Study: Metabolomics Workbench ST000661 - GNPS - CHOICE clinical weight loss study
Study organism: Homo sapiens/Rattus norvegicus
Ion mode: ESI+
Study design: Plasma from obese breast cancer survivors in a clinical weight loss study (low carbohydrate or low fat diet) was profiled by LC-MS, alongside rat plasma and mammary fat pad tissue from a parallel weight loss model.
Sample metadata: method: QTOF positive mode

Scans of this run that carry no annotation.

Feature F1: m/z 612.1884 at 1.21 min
 m/z (Th) Abundance
===================
 612.1896        76
 595.1587       100
 565.1473         9
 539.0954        27
 483.0391         7
 388.9905         2
 335.1788        16
 279.1135        31
 271.2013        10
 243.1741         5
 223.0509        16
 213.1689         3
 184.0716        12
 125.0014         3

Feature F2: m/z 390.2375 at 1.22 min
 m/z (Th) Abundance
===================
 390.2335        36
 372.0559        39
 330.0096         5
 306.1827         7
 196.0390        96
 195.0347       100
 153.9913         4
 152.9892         8
 135.9819         3
 134.9789         5
 117.9718        25
 116.9681        54
 114.9523         2
  57.0755         2

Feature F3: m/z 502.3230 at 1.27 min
 m/z (Th) Abundance
===================
 502.3257        22
 484.2831        16
 361.2746       100
 213.1606         1
 203.1835         3
 157.0962        12
 129.0681         2
 129.0512         1
 119.0855         7
 117.0714         3

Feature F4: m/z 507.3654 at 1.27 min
 m/z (Th) Abundance
===================
 507.3668       100
 447.1803        29
 391.1111        22
 335.0358         5
 255.1614         9
 195.0350        43
 161.0332        27
 116.9656         9
  59.0672         2

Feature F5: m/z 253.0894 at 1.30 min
 m/z (Th) Abundance
===================
 253.0895        14
 195.0359       100
 152.9870         4
 134.9782         7
 116.9686        81
 114.9539         3
  88.9414         4
  59.0639        40

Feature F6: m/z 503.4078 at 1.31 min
 m/z (Th) Abundance
===================
 503.4098        46
 485.4133         8
 485.3123         4
 485.2875         6
 447.1724         8
 362.2776       100
 361.3019         5
 361.2808         5
 361.2727        13
 333.3544         5
 204.1785         5
 171.1268         5
 119.0894         5
  95.0910         4

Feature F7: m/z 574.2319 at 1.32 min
 m/z (Th) Abundance
===================
 574.2317       100
 572.4201         3
 368.0662        26
 353.1926         3
 323.1755         2
 304.0972         2
 290.0771         2
 228.0414         2
 222.0579         3
 211.0535         2
 204.0419        13
 184.0734         3
 176.0101        15
 135.0201         2

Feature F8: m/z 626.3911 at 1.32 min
 m/z (Th) Abundance
===================
 568.3375       100
 566.2976         4
 550.3289         8
 526.3412         5
 523.1786         8
 510.2822         8
 485.2580         8
 463.2056         5
 327.2154         3
 253.2205         3
 196.0411         3
 195.0331         3
 184.0746        14
 104.1079         9

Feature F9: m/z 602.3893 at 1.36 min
 m/z (Th) Abundance
===================
 602.3934         7
 544.3366       100
 542.6243         1
 542.3323         1
 526.3238         4
 184.0733        12
 104.1086         4

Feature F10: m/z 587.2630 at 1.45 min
 m/z (Th) Abundance
===================
 587.2650        89
 542.2077       100
 486.1386         3
 393.0522         2
 393.0349         4
 217.0228         2
 195.0492         2
 195.0352        11

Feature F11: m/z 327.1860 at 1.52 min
 m/z (Th) Abundance
===================
 327.1884        16
 291.2224         7
 285.1753         6
 269.1635         8
 268.1656         9
 267.1879        11
 267.1620       100
 267.1043         2
 253.1546         2
 215.0247         7
 174.9885         3
 152.0658         1
  98.9856         6

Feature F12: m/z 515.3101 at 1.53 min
 m/z (Th) Abundance
===================
 359.1767        16
 321.2450        29
 313.2754        87
 279.1880        27
 240.0979       100
 195.0363        11
 104.1087        16

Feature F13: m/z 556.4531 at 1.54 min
 m/z (Th) Abundance
===================
 539.4321        31
 521.4190       100
 503.4077        44
 498.3468        45
 497.3459        14
 485.4018        16
 467.3930         7
 415.2848        52
 391.3600         8
 379.2804         6
 343.2627        12
 315.2570         7
 185.0757         8
 184.0722         9

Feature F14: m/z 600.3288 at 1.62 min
 m/z (Th) Abundance
===================
 582.3362         3
 555.8421         4
 540.3037        16
 518.3207       100
 497.2096        12
 459.2495        45
 437.2213         3
 437.1961        24
 313.2783         2
 262.0804         2
 195.0598         2
 146.9879         3
 105.1110         3
 104.1084        41

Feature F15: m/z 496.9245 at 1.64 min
 m/z (Th) Abundance
===================
 494.7809         3
 494.7557         2
 479.3350         3
 478.3294        44
 419.2666         2
 313.2737         6
 258.1085         3
 185.0747         1
 184.0733       100
 166.0643         2
 125.0000        13
 104.1080        18
  86.0986         7
  60.0834         2

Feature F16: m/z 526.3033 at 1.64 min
 m/z (Th) Abundance
===================
 526.3024       100
 466.1481        16
 184.0712        10
 162.9489        14
 104.1066        25

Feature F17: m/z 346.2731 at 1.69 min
 m/z (Th) Abundance
===================
 346.2704       100
 328.2188        24
 302.0298        83
 286.1688        15
 285.9911        14
 284.0164        31
 258.0369        21
 256.0250        21
 242.0099        15
 214.0517        33
 212.0327        17
 141.0005        12
 121.0152        16
 115.1269        15

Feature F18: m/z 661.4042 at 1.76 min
 m/z (Th) Abundance
===================
 661.3968       100
 603.2695        14
 602.3414         7
 601.1769         4
 560.2286        58
 557.1551         3
 544.3593        31
 544.3339        75
 485.2572        71
 459.2496         3
 217.0213        11
 195.0365        32
 184.0772         8
  59.0674         3

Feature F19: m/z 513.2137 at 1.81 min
 m/z (Th) Abundance
===================
 513.2131        34
 496.3998         3
 457.1522       100
 250.9834        19
 187.0129         2
 184.0724         6
 125.0084         1
 125.0004         1

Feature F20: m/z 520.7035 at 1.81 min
 m/z (Th) Abundance
===================
 502.4071        85
 502.3828        18
 502.3401        27
 502.3228         9
 484.4031        26
 461.2641        26
 457.1995        34
 184.0970         5
 184.0730       100
 104.1108        24
  86.0961         4

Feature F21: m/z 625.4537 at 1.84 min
 m/z (Th) Abundance
===================
 625.4583       100
 584.2723         2
 528.3094         5
 507.3669         1
 431.1158         3
 238.9974         1
 237.0757         1
 217.0158         3
 185.0741         1
 184.0918         1
 184.0789         1
 104.1075        23

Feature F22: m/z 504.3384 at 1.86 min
 m/z (Th) Abundance
===================
 504.3435       100
 468.3894         2
 463.1957         2
 461.2563         6
 445.2600        18
 444.2510         3
 443.9919         3
 383.9621         4
 319.1966         2
 306.2804         2
 281.1547         2
 166.0670         2
 163.0141         2
  86.0980         3

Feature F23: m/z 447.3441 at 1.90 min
 m/z (Th) Abundance
===================
 447.3434       100
 429.3575         6
 429.3381        10
 426.7367         6
 411.3241        34
 389.0556         9
 371.0570        15
 365.2444         6
 334.1698        12
 327.1900         5
 253.1113        17
 253.0883        20
 195.0357        58
 116.9671        12

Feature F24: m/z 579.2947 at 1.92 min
 m/z (Th) Abundance
===================
 579.2969       100
 561.3874         3
 549.1557         3
 523.1019         2
 519.2363         6
 465.1821         9
 409.1190         2
 391.0130         8
 355.2336         2
 355.2131         5
 335.1743         1
 279.1191         3
 217.0184         2
  59.0640        13

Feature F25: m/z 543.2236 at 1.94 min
 m/z (Th) Abundance
===================
 543.2193        41
 487.1646       100
 280.9880        20
 125.0038         4

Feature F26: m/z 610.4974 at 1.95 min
 m/z (Th) Abundance
===================
 610.4989        25
 593.4777        61
 575.4659       100
 557.4550        48
 548.2999        10
 539.4430         9
 494.2819         4
 463.3446         7
 435.3428        14
 416.2186         7
 403.3577         5
 401.3350         5
 389.3407         9
 279.2322        13

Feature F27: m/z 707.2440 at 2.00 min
 m/z (Th) Abundance
===================
 707.2455       100
 604.1951         3
 548.8014         2
 513.3577         3
 513.2113        50
 512.3479         1
 511.3589         1
 457.1494        93
 455.7096         4
 445.0100         1
 427.0093        32
 366.9709         1
 324.9057         2
 217.0182         9

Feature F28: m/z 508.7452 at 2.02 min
 m/z (Th) Abundance
===================
 184.0735       100
 104.1081        53
  86.1011        11

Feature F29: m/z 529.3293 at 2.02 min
 m/z (Th) Abundance
===================
 529.3297       100
 527.6777         3
 499.7900         9
 492.3430        26
 492.2694         7
 473.1330        11
 445.2160         4
 445.1902         3
 433.1952         4
 327.2916         6
 184.0708         3
 162.9473         7
 104.1088        14
  86.0974         5

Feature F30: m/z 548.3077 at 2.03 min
 m/z (Th) Abundance
===================
 548.3128       100
 546.5912         1
 530.3590         3
 505.3248         1
 496.7545         2
 492.2742         4
 489.2383        16
 447.2750         1
 407.3196         1
 333.2817         1
 184.0735         8
 104.1207         1
 104.1085         6
  86.0991         1

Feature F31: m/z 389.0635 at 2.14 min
 m/z (Th) Abundance
===================
 389.0638         5
 371.0557        18
 329.0077         1
 195.0363       100
 152.9883         3
 134.9780         5
 116.9683        42

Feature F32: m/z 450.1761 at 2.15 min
 m/z (Th) Abundance
===================
 433.1571       100
 403.3548         2
 377.0909        20
 321.0341        11
 279.1198         3
 244.9940         4
 215.1395         1
 147.1173         4
 147.0169         2

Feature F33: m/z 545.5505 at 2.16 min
 m/z (Th) Abundance
===================
 527.4091        43
 504.2886        17
 487.2595        17
 486.2574        17
 485.3031       100
 485.2801         8
  67.0759         6
  59.0648        19

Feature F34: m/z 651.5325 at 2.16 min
 m/z (Th) Abundance
===================
 651.5339       100
 633.4503         5
 591.1534        17
 457.3292        23
 185.0753        26
 184.0720        89
 162.1658         7
  59.0644        12

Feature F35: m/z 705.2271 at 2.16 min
 m/z (Th) Abundance
===================
 705.2299       100
 647.1477         2
 511.1984        96
 455.1597         6
 455.1358        17
 217.0181        41

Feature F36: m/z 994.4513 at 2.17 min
 m/z (Th) Abundance
===================
 994.4576        48
 977.4410        11
 921.3669         9
 865.2969        12
 506.2427        32
 489.2167       100
 487.6784         1
 433.1540        31
 377.0916        24
 321.0296         4

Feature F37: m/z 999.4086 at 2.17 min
 m/z (Th) Abundance
===================
 999.4106       100
 996.2386         1
 787.2135         1
 511.1985        80
 455.1358        10

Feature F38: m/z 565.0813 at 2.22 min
 m/z (Th) Abundance
===================
 565.0791        11
 529.4177         1
 486.9698         1
 371.0543       100
 353.0489         4
 329.0061        16
 311.0326         1
 310.9963         6
 294.9997         2
 268.9507         3
 237.0847         1
 195.0356        29
 159.0135         1
 116.9692         4

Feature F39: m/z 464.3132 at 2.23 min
 m/z (Th) Abundance
===================
 464.3087       100
 447.3432        25
 390.2827         5
 310.3127        33
 292.3035        39
 287.9599        28
 270.1663         8
 171.1408        12
 109.1011         2

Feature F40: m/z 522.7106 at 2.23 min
 m/z (Th) Abundance
===================
 504.4511         4
 504.4145       100
 504.3513        17
 487.4108        30
 486.4007        32
 468.3966        13
 419.3261         4
 357.2742        15
 184.0908        13
 184.0834        26
 184.0711        60
 177.1266         3
 109.1041        12
 104.1092        31

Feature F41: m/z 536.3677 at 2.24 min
 m/z (Th) Abundance
===================
 536.3649       100
 503.1151         8
 501.3893        11
 477.9617         8
 454.1842        15
 441.9856        11
 341.3005         7
 295.1942         6
 281.0434         8
 263.2175         6
 221.1518         3
 195.1217         7
 184.0758        41
 124.9978        12

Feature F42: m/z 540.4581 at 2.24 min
 m/z (Th) Abundance
===================
 540.4606        34
 523.4620        22
 523.4316        96
 522.4040         7
 505.4278        49
 505.4126        28
 487.4043       100
 487.3461        14
 482.3748        21
 480.2519        21
 469.4001        14
 459.4151        45
 346.2266        12
 145.0996         8

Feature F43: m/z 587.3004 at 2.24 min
 m/z (Th) Abundance
===================
 587.3026       100
 546.3748        14
 527.2902        21
 527.2659        14
 501.0812        54
 467.2007        19
 467.1625        13
 429.2617        25
 428.7679        25
 411.1797        49
 393.0378        89
 195.0444        40
  59.0741        14
  59.0649        13

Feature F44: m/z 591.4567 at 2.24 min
 m/z (Th) Abundance
===================
 591.4595       100
 573.4462         5
 559.3898         2
 531.3809         7
 531.2766        11
 531.1857         3
 508.2427         2
 490.3464         2
 490.3199         2
 490.2277        28
 489.2244         7
 339.2647         2
 339.2478         3
 232.9806         5

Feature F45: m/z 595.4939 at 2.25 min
 m/z (Th) Abundance
===================
 595.4867        54
 577.4863        47
 560.4713         9
 559.4672        28
 535.3743         9
 535.3618         9
 535.3146        19
 475.3073         7
 435.3462         7
 401.1920       100
 391.3664        12
 375.3597         8
 279.2249        10
 185.1136         7

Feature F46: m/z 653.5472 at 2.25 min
 m/z (Th) Abundance
===================
 653.5491        16
 651.4550         6
 651.4280        10
 635.4253        46
 635.3710        18
 612.4684        18
 611.4150        19
 593.4097       100
 552.4367        57
 511.1949         7
 296.1973        43
 295.1926        32
 184.0732         9
  59.0643         6

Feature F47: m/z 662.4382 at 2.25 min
 m/z (Th) Abundance
===================
 662.4293       100
 653.4042         8
 621.4538         8
 602.2982        24
 602.2601         8
 602.1777        62
 561.1394         5
 546.3526        13
 185.0753         3
 184.0734        41

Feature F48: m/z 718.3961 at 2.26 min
 m/z (Th) Abundance
===================
 697.8705         4
 682.2777         5
 677.3998         4
 677.3694         4
 658.4151         5
 658.3715         2
 658.1941         2
 546.3452         4
 524.4138         2
 524.3703       100
 524.1953         2
 506.3499         4
 184.0719        33
 125.0035         2

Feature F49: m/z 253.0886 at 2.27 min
 m/z (Th) Abundance
===================
 253.0880        11
 195.0354       100
 152.9891         4
 134.9782         6
 116.9684        83
 114.9529         5
  92.9338         1
  88.9377         3
  59.0841         1
  59.0640        39

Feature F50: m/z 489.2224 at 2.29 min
 m/z (Th) Abundance
===================
 489.2228       100
 433.1711         4
 429.0222         4
 429.0035         4
 377.0981         4
 377.0830         1
 295.1884         5
 294.9965        11
 250.9889         1
 232.9831        30
 191.0975         4
 148.8885         8
 146.8735         4

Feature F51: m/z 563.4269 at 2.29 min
 m/z (Th) Abundance
===================
 563.4281       100
 561.6608         2
 545.4169         3
 504.2633         7
 503.2880         1
 503.2073         3
 462.1853         1
 339.2515        13
 283.1873         2
 247.1688         1
  59.0632         2

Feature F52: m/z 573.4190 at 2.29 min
 m/z (Th) Abundance
===================
 573.4147       100
 555.4384         7
 531.3231         2
 513.3345         4
 513.3182         8
 513.2377         2
 513.2170         5
 513.1901         5
 513.0997         2
 497.2838         1
 471.1946         5
 453.1864        29
 195.0348         7
 116.9660         1

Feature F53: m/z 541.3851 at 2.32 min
 m/z (Th) Abundance
===================
 541.3886       100
 524.4335         2
 523.3535        10
 481.2010        14
 321.2371        14

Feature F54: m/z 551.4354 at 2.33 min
 m/z (Th) Abundance
===================
 551.4317        51
 533.4511        44
 533.3891        26
 497.4402         7
 491.3445         4
 491.2273        34
 295.1930       100
 235.2146        20
 234.9929        25
 232.9841         5
 185.0751        19
 184.0729        25
 146.9782         8

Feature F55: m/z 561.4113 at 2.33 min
 m/z (Th) Abundance
===================
 561.4116       100
 543.3699         4
 501.2136        17
 377.1016         8
 321.0273         2
 195.0409         3

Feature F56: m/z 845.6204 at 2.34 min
 m/z (Th) Abundance
===================
 845.6182       100
 785.5347        21
 785.4576        13
 785.4303         8
 785.4049        29
 783.3854        17
 768.3018         8
 651.4403        58
 651.3247         4
 546.3529         3
 184.0832         9

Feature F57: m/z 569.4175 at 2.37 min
 m/z (Th) Abundance
===================
 569.4177       100
 551.4852         7
 551.4656         3
 533.4590        11
 524.3750        15
 515.4423         2
 511.3575         3
 509.2986         6
 487.3181         9
 466.2421        15
 465.2362         3
 391.3621         2
 279.2375         3
 104.1064         1

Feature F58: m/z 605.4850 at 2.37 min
 m/z (Th) Abundance
===================
 605.4868        78
 569.4013        16
 555.8240        15
 547.3555       100
 546.3517        20
 523.7639        10
 488.2862         8
 487.2699        14
 411.0599        15
 411.0445        51
 337.1982        40
 217.0181        55
 195.0359        13
 184.0821        18

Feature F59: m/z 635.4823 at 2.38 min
 m/z (Th) Abundance
===================
 617.3549        25
 579.2246        24
 577.3491        18
 575.3629        12
 524.3716        80
 524.3596        12
 475.2863        22
 391.0747        15
 377.3141        69
 259.1697       100
 203.0099         4
 185.0765        10
 184.0702        38

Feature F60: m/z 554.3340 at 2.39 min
 m/z (Th) Abundance
===================
 554.3346       100
 506.2936        19
 494.2070        18
 323.2251        10
 265.0461         9
 262.0901        31
 104.1069        27
  86.0968        10
